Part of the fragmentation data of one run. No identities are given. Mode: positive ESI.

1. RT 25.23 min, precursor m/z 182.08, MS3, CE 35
strong (>30%): 164.9239
medium (5-30%): 136.0323

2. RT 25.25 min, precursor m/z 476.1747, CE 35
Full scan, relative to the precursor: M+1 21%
strong (>30%): 458.3070
medium (5-30%): 152.0297 170.0772 422.2344 440.2125
weak (<5%): 396.3424 414.3457 416.4701

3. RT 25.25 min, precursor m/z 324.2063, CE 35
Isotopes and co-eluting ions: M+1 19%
strong (>30%): 268.2281
weak (<5%): 212.0874

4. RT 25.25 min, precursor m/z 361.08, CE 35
strong (>30%): 330.7026 342.8906
medium (5-30%): 151.0613 183.2081 189.0987 241.0163 257.1968 269.0981 271.1665 325.9155 343.6898
weak (<5%): 282.2533 341.3141

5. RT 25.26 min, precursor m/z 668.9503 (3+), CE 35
strong (>30%): 745.3773 745.9942 1898.5809 1963.0836 1979.4822 1992.0419
medium (5-30%): 498.2400 657.4152 874.1013 1920.5099 1922.6956 1927.9299 1954.1511 1956.1188 1960.7394 1965.4836 1970.3733 1972.1819 1985.0793 1994.4423 1995.6160 1997.9735

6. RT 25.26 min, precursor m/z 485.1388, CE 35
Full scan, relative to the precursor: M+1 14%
strong (>30%): 305.3167 322.9282 470.1785
medium (5-30%): 355.9691 357.1550 431.9113

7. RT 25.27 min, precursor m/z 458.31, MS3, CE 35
strong (>30%): 422.2655 440.2429
medium (5-30%): 152.1361 186.8242 234.0616 338.1991 441.0463
weak (<5%): 194.3103 254.2570 271.0842 278.1302 314.1990 336.5678 379.1989

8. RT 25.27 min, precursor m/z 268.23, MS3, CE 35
strong (>30%): 212.1106
weak (<5%): 252.1851

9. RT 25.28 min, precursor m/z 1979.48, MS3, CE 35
strong (>30%): 1868.6272 1973.2625
medium (5-30%): 1837.2009 1862.0012 1880.6677 1887.8022 1892.2634 1894.3801 1901.2461 1909.0916 1913.7419 1916.0127 1922.6165 1930.2214 1943.8188 1948.2761 1953.2961 1959.1487 1963.8606 1964.8428 1968.1431 1975.4565

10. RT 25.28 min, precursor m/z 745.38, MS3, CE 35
strong (>30%): 672.7209 681.7957 727.8184 736.9557
medium (5-30%): 383.0981 414.2771 559.7664 586.2933 622.5157 623.8089 633.7498 638.0765 651.9545 685.2802 688.3893 693.9110 701.8957 716.1307 719.5352 728.6507 731.5616 738.8160

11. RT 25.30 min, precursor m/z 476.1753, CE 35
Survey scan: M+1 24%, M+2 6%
strong (>30%): 458.2093
medium (5-30%): 152.0545 170.0856 440.2478
weak (<5%): 332.2735 378.2718 414.2347 416.2711 422.2695 459.1579

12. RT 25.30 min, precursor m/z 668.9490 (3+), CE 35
strong (>30%): 745.6135 1918.0251 1925.1788 1942.5710 1946.3815 1970.6448 1971.7823 1996.1477 1999.8967
medium (5-30%): 657.3854 1856.4563 1882.6356 1888.2633 1893.8811 1939.1843 1948.5204 1958.6957 1976.2665 1980.7205 1988.7167 1991.9994 1994.1073

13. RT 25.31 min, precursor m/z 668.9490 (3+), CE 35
strong (>30%): 745.4457 746.1050 1974.2816 1975.6219 1976.5837 1993.5081
medium (5-30%): 657.2446 1846.4825 1865.3644 1882.5452 1903.8431 1918.6091 1945.2985 1959.8881 1963.5662 1965.0077 1967.7230 1982.9286 1990.9163 1995.2307 1997.5221 1998.4099

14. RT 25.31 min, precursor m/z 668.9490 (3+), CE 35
strong (>30%): 1993.7719
medium (5-30%): 745.4370 746.2626 1941.3544 1956.2904 1963.5844 1965.9723 1983.9144 1995.1056
weak (<5%): 632.9229 810.5337 1879.6837 1910.3300 1953.5538 1954.5304 1958.9191 1970.0168 1992.6034 1999.6049

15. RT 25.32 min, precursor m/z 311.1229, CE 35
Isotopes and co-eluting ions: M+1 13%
strong (>30%): 182.0715
medium (5-30%): 165.0731 294.3323

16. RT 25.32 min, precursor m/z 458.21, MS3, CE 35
strong (>30%): 422.2628 440.3391
medium (5-30%): 133.6415 152.0465 296.3226 378.3278 396.3845 404.3245
weak (<5%): 134.2858 194.0985 206.1306 214.0713 232.2452 236.3863 252.9721 278.1490 314.0580 338.2361 356.2898

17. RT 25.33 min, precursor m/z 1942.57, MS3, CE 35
strong (>30%): 1887.9783 1912.7742 1919.0156 1936.7302
medium (5-30%): 1751.6616 1754.2627 1759.0825 1766.4976 1803.7131 1842.6516 1870.4697 1877.5146 1886.9744 1915.9998 1920.6113 1921.7344 1930.3640 1933.4517 1934.4207 1935.5542 1939.0557
weak (<5%): 1761.4355

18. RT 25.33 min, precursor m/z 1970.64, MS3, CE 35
strong (>30%): 1831.2036 1844.6624 1942.9961 1951.5129 1957.5637 1964.5930 1969.0261
medium (5-30%): 1894.2559 1897.9719 1899.5422 1924.3220 1925.3677 1926.5994 1938.9434 1949.0754 1952.5681 1959.0164 1960.1187 1961.0139 1962.6375 1965.6553 1966.8108

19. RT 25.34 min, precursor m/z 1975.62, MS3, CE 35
strong (>30%): 1902.0710 1904.2014 1912.7039 1924.8647 1925.6216 1945.9436 1948.1355 1960.6765 1961.7332 1970.1433
medium (5-30%): 1844.2305 1857.9397 1879.4585 1895.3345 1898.4817 1908.5886 1923.8596 1930.6519 1936.0364 1962.6309 1967.1423 1968.6909

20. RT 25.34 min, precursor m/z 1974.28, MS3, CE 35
strong (>30%): 1937.5476 1971.3440
medium (5-30%): 1831.2063 1885.7671 1895.6199 1919.2710 1923.2759 1925.2693 1930.2590 1940.8003 1945.8503 1949.1926 1959.5649
weak (<5%): 1781.6912 1869.8135 1875.7974 1888.9646 1893.9858 1915.3879 1924.3264 1935.2666 1962.8960

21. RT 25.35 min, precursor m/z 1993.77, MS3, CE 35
strong (>30%): 1949.5449 1959.4700 1961.7610 1982.7976
medium (5-30%): 1859.8430 1860.7488 1879.2000 1881.0908 1895.6228 1898.2236 1901.5408 1918.5393 1919.1641 1924.5090 1928.8228 1957.0022 1957.6602 1973.5454 1977.0510 1987.5986 1990.2031 1991.2200

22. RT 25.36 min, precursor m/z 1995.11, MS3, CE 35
strong (>30%): 1842.0715 1961.9084 1971.8386 1978.4958
medium (5-30%): 1839.6189 1852.9485 1869.7126 1942.1086 1943.9861 1955.5637 1956.8713 1958.8367 1965.3962 1966.4487 1980.2625 1983.4939 1986.7949 1989.7756 1990.8928 1992.9622
weak (<5%): 1890.5176 1941.4377

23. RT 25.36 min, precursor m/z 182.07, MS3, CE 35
strong (>30%): 164.9396
medium (5-30%): 135.9317

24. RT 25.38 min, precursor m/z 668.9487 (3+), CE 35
strong (>30%): 745.4460 746.0927 1891.8285 1924.1956 1932.0924 1959.4601 1967.8807 1977.6827 1978.9117 1991.8077 1993.6072 1995.3380 1996.3876
medium (5-30%): 809.6689 1876.8854 1883.7428 1921.9886 1973.3827 1981.5692 1987.9025 1988.7288 1999.4872

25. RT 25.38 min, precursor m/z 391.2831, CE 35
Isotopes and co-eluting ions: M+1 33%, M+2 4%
strong (>30%): 149.0979 167.1629 195.1487 278.8768 280.0124 354.0677 360.2729
medium (5-30%): 140.9083 150.0244 159.0307 187.0221 213.0800 230.0905 245.1985 306.9699 314.1473 328.0630 346.2186 348.0757 350.8488 361.1712 366.1103

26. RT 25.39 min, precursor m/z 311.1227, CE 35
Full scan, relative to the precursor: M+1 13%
strong (>30%): 182.0563
medium (5-30%): 165.0486 293.0854 294.2086
weak (<5%): 136.0553 265.0034 270.0564

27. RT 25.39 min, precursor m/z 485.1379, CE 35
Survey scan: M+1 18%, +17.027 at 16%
strong (>30%): 305.0206 323.0252
medium (5-30%): 353.1807 365.2242 367.2404 369.1106 372.3333 416.9460 426.1515 431.3344 450.5153 463.3553 464.9856 467.0868 472.9128
weak (<5%): 146.0507 158.9167 266.0430 395.7621 449.4076

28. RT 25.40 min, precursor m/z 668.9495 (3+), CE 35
strong (>30%): 745.6038 1988.2606 1997.8243 1998.5345
medium (5-30%): 746.7210 1893.2147 1901.5170 1912.7434 1914.3405 1915.2942 1939.9021 1943.0262 1945.2787 1961.7581 1973.3219 1975.0265 1981.9431 1983.6605 1986.3973 1991.6790 1994.3625 1999.5546

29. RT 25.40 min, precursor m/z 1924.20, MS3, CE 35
strong (>30%): 1804.5154 1810.2903 1852.4883 1862.2285 1884.7546 1891.6653
medium (5-30%): 544.9108 1669.2976 1736.8911 1740.8867 1805.9980 1854.5879 1863.0786 1868.8342 1882.9050 1886.6519 1898.4216 1905.3188 1911.3020 1913.1487 1915.8647 1920.6064

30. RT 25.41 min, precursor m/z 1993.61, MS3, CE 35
strong (>30%): 1929.1646 1937.1726 1939.7649 1961.3284 1972.6565
medium (5-30%): 1845.6921 1875.2219 1882.4878 1891.5356 1897.6208 1913.3367 1936.1433 1941.2478 1944.9583 1948.1296 1956.6150 1963.8452 1968.1995 1970.2434 1975.4155 1987.0791 1989.3604

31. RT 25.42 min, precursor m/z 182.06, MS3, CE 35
strong (>30%): 164.9762
medium (5-30%): 135.9714

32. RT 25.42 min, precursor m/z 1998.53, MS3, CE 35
strong (>30%): 1916.6462 1949.5254 1974.8354 1981.5837 1986.5437 1987.7732 1991.1724 1993.0508 1997.0081
medium (5-30%): 1818.3525 1856.1174 1875.9631 1906.4087 1913.3647 1951.2529 1954.2859 1954.9751 1958.4873 1977.0793 1983.1545 1989.0911 1992.0015

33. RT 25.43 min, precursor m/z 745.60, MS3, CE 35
strong (>30%): 727.6921 732.7951
medium (5-30%): 329.3073 521.7872 728.5934

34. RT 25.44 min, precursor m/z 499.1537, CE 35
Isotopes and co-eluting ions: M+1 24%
strong (>30%): 337.1588
medium (5-30%): 301.1321 434.0093
weak (<5%): 172.0310 195.0205 312.8067 391.3948 427.2426 480.9917

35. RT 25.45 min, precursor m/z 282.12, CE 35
strong (>30%): 136.0282
weak (<5%): 240.8086 263.9762 266.0715

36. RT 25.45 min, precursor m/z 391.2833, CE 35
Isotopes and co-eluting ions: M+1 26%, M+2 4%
strong (>30%): 148.8882 150.0722 166.8836 168.0139 245.1274 260.8571 278.9082 280.0390 380.7925
medium (5-30%): 187.2199 212.8732 230.1906 248.1346 300.3228 310.2216 360.2059 366.1256 372.6610 374.1877

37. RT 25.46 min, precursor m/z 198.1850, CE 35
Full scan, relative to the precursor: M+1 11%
strong (>30%): 80.9333 82.9734 94.9781 96.9327 110.9913 113.9472 138.9688 179.9604
medium (5-30%): 69.0566 86.0089 88.0976 95.9502 100.0925 109.1319 123.9036 128.0313 135.0721 154.1451 162.9060 175.1235 177.9738 181.0586

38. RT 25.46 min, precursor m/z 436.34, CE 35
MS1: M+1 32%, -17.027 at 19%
strong (>30%): 391.0073
medium (5-30%): 306.1903 417.9434
weak (<5%): 148.8676 273.8330 274.9073 289.0251 324.2833 419.3169

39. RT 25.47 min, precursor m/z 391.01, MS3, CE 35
strong (>30%): 149.0188 256.8557 278.9839
medium (5-30%): 166.8325 260.3891

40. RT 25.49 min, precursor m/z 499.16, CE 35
strong (>30%): 337.0623
medium (5-30%): 301.0107 490.7365
weak (<5%): 355.2392 409.0591 466.4716 481.0120 489.8733

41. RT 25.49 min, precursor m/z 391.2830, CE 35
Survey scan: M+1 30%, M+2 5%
strong (>30%): 148.9381 167.0594 167.9528 230.1056 245.1534 260.0278 279.6898 359.9038 374.1410 380.7625
medium (5-30%): 144.8572 149.9951 225.1409 260.8514 261.8478 332.0758 332.9012 346.0266 351.2740 356.2399 366.0897 374.9342

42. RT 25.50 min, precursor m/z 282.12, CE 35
strong (>30%): 135.9348
weak (<5%): 129.0961 235.7609 241.1396 246.2821 264.9570 266.0753 267.1912

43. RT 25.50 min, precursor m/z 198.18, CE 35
strong (>30%): 79.0375 82.8680 94.9950 96.9848 110.8949 114.0917 127.9489 179.9769
medium (5-30%): 69.9890 71.9879 80.9544 83.9261 85.0912 98.0675 105.0450 107.0609 125.0251 138.8388 155.9951 157.0249

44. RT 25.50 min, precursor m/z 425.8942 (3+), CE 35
strong (>30%): 362.5792 488.0688 543.3246 552.0114
medium (5-30%): 173.9614 363.5917 367.2808 368.3531 372.3680 417.6839 470.0264 479.4706 533.3243 534.4772 544.0839 552.8942 574.3651 575.0182 604.3790 828.6375
weak (<5%): 410.1592 829.5567

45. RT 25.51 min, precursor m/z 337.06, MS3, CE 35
strong (>30%): 301.1964
medium (5-30%): 172.1745

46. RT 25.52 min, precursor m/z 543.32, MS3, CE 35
strong (>30%): 470.0485 533.5559 534.2626 535.0927
medium (5-30%): 481.7695 500.2950
weak (<5%): 234.9732 343.4197 525.7670

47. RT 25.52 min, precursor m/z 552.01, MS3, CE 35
strong (>30%): 542.8969 543.7601
medium (5-30%): 529.0068 532.5635 534.3105 535.0707
weak (<5%): 167.6508 448.7196 502.1210

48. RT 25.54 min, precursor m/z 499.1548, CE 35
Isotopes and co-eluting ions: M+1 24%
strong (>30%): 337.1041
medium (5-30%): 491.6713
weak (<5%): 301.0428 463.1720 480.9987

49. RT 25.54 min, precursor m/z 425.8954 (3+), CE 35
strong (>30%): 362.6584 488.0318 543.3033 552.1439
medium (5-30%): 145.9220 173.8112 302.5901 366.6341 368.4620 410.3421 414.1661 469.8684 470.8370 478.9693 488.8797 533.5339 534.5191 544.1401 553.0876 565.5035 604.5269 828.7156

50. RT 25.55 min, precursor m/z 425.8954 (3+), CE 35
strong (>30%): 362.6427 488.0376 543.2205 552.1008
medium (5-30%): 174.0472 368.4765 469.9367 478.8299 533.4792 534.4123 535.2608 544.1452 553.0151 574.4361 604.4526 605.5715 672.5101
weak (<5%): 412.1268 471.0206 565.5928 575.3536 771.3039

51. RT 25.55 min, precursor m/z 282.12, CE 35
strong (>30%): 135.9455
weak (<5%): 264.1970

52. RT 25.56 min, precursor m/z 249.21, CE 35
strong (>30%): 172.9576
medium (5-30%): 114.9302 116.9694 174.9850 231.0877
weak (<5%): 203.1711 204.9607

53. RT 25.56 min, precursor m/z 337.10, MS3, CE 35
strong (>30%): 300.9871
medium (5-30%): 248.1770 277.0425 319.1832

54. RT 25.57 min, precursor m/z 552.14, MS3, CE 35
strong (>30%): 543.4512
medium (5-30%): 544.1785
weak (<5%): 456.9589

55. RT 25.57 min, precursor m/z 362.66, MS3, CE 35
strong (>30%): 183.2928 241.0643 241.7401 302.5400 355.3490
medium (5-30%): 353.4304

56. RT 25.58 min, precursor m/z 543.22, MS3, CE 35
strong (>30%): 452.5172 470.3174 533.8489 534.8351
medium (5-30%): 335.5280 345.5993 354.1071 407.2033 413.5151 447.7188 471.4799 515.1592 535.7024

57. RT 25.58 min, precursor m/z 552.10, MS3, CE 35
strong (>30%): 542.8790 543.5613
medium (5-30%): 488.2388 534.6301 544.4407
weak (<5%): 359.4399 439.0266 456.3593 459.5310 535.4302

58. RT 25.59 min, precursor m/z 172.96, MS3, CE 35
strong (>30%): 114.8421

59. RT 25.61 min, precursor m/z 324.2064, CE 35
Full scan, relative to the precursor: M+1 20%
strong (>30%): 268.2086

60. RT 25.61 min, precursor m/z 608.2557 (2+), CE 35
strong (>30%): 423.9728 599.5413
medium (5-30%): 359.5098 454.8687 464.0989 479.6744 521.1087 543.7628 544.5303 591.5656 752.5008
weak (<5%): 320.6941 383.3387 406.3699 414.7110 461.5566 493.0997 535.3923 573.9116 575.5670 593.5078 829.2911

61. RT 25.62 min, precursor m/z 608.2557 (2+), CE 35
strong (>30%): 423.9567 544.1212
medium (5-30%): 415.0021 424.9203 454.8186 488.3309 591.3134 599.4431 600.4001 829.5585
weak (<5%): 360.2607 375.4317 394.3958 440.8679 444.5043 479.4725 488.9569 521.5063 535.6358 545.1223 594.3783 752.4764

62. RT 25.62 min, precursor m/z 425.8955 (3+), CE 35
strong (>30%): 362.5740 368.4506 479.0352 487.9438 543.2002 552.1027
medium (5-30%): 173.9926 327.6131 369.0535 411.9326 416.0599 459.2728 470.3717 488.8835 533.5641 534.5375 543.8987 574.3962 575.3872 604.3871 672.5715 732.6470

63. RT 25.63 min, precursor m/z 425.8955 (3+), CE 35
strong (>30%): 362.5378 363.1883 368.4497 488.0197 543.2454 543.9702 552.0195
medium (5-30%): 302.7432 369.3803 369.9845 400.3372 459.6164 470.9322 488.9245 518.5130 533.3369 553.1198 574.6992 575.5811 604.3772 686.2909 829.7544

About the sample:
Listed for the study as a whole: food metagenome, blank sample
Instrument: LTQ-FT (Thermo Fisher Scientific)
Sample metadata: organism: food metagenome; food: Tofu
Study: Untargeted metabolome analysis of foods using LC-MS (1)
